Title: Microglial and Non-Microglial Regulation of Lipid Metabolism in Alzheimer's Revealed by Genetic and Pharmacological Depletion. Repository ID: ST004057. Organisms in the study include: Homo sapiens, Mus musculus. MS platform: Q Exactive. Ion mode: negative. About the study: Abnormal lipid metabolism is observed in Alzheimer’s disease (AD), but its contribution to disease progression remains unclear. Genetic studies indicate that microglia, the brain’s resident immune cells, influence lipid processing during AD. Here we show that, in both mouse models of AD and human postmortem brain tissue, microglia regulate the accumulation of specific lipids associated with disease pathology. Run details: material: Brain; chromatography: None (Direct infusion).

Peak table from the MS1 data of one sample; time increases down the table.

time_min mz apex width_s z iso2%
0.91 976.925 4.4e4 10 - -
0.91 849.572 4.4e4 14 - -
0.91 872.516 4.3e4 3 - -
0.91 754.548 4.2e4 6 - -
0.91 783.529 3.9e4 12 - -
0.91 894.573 3.9e4 4 - -
0.91 784.440 3.8e4 10 - -
0.93 759.936 4.4e4 4 - -
0.93 903.601 4.0e4 5 - -
0.93 720.856 3.9e4 5 - -
0.93 946.577 3.1e4 4 - -
0.94 667.941 3.6e4 6 - -
0.94 913.575 3.0e4 3 - -
0.95 775.931 4.6e4 7 - -
0.95 941.801 3.0e4 4 - -
0.96 791.596 4.3e4 6 - -
0.96 818.605 3.6e4 8 - -
0.96 878.518 3.5e4 2 - -
0.97 701.509 4.5e4 19 - -
0.98 735.534 3.0e4 4 - -
0.99 570.946 4.4e4 7 - -
0.99 760.484 4.4e4 8 - -
0.99 692.484 3.6e4 4 - -
1.00 818.484 4.5e4 7 - -
1.00 925.921 3.8e4 4 - -
1.01 680.571 4.6e4 21 - -
1.01 868.946 4.1e4 14 - -
1.03 675.938 3.7e4 11 - -
1.04 818.579 4.4e4 10 - -
1.04 849.572 3.6e4 3 - -
1.04 881.617 3.2e4 5 - -
1.05 881.536 4.4e4 8 - -
1.06 806.494 4.3e4 4 - -
1.06 850.520 3.8e4 3 - -
1.06 507.197 3.3e4 5 - -
1.07 886.504 4.4e4 6 - -
1.07 654.556 4.4e4 13 - -
1.08 808.544 3.7e4 4 - -
1.08 876.525 3.6e4 12 - -
1.09 565.366 4.0e4 28 - -
1.09 872.516 3.8e4 9 - -
1.09 910.934 3.7e4 4 - -
1.09 873.592 3.7e4 11 - -
1.09 911.558 3.6e4 7 - -
1.09 804.549 3.6e4 4 - -
1.09 784.440 3.0e4 6 - -
1.11 577.260 4.0e4 8 - -
1.11 795.593 3.6e4 5 - -
1.11 814.719 3.3e4 7 - -
1.11 685.551 2.6e4 4 - -
1.12 776.495 4.6e4 8 - -
1.12 879.497 4.5e4 8 - -
1.12 846.498 4.0e4 4 - -
1.12 651.472 3.5e4 7 - -
1.12 895.484 3.2e4 4 - -
1.12 916.649 2.7e4 3 - -
1.12 783.568 4.3e4 34 - -
1.12 620.288 3.4e4 9 - -
1.13 836.469 4.6e4 21 - -
1.13 770.565 4.5e4 6 - -
1.13 876.482 4.1e4 4 - -
1.13 702.541 4.0e4 18 - -
1.13 536.960 3.4e4 3 - -
1.13 908.920 3.4e4 4 - -
1.13 735.470 2.9e4 6 - -
1.14 545.318 4.4e4 21 - -
1.16 806.495 4.1e4 6 - -
1.16 746.557 3.9e4 8 - -
1.16 841.497 2.9e4 5 - -
1.17 886.504 3.6e4 3 - -
1.17 753.559 3.2e4 4 - -
1.18 877.668 4.5e4 12 - -
1.18 754.548 4.4e4 16 - -
1.18 921.612 3.6e4 3 - -
1.18 760.483 3.1e4 4 - -
1.18 913.576 2.8e4 5 - -
1.19 835.605 2.6e4 4 - -
1.19 922.605 3.5e4 5 - -
1.19 878.635 3.2e4 4 - -
1.19 807.608 2.6e4 5 - -
1.20 819.571 4.3e4 29 - -
1.20 879.496 3.8e4 4 - -
1.21 809.562 4.1e4 18 - -
1.24 902.635 4.5e4 12 - -
1.25 576.951 4.6e4 7 - -
1.25 925.921 4.4e4 8 - -
1.25 821.932 4.3e4 3 - -
1.25 889.667 3.9e4 12 - -
1.25 570.946 3.9e4 6 - -
1.25 544.368 3.9e4 6 - -
1.25 738.942 3.7e4 9 - -
1.25 720.856 3.6e4 3 - -
1.25 500.252 3.3e4 5 - -
1.25 830.481 3.2e4 5 - -
1.25 636.953 4.6e4 11 - -
1.25 855.933 4.4e4 10 - -
1.25 718.525 4.4e4 6 - -
1.25 715.563 4.3e4 7 - -
1.25 786.927 4.0e4 3 - -
1.25 845.606 3.8e4 7 - -
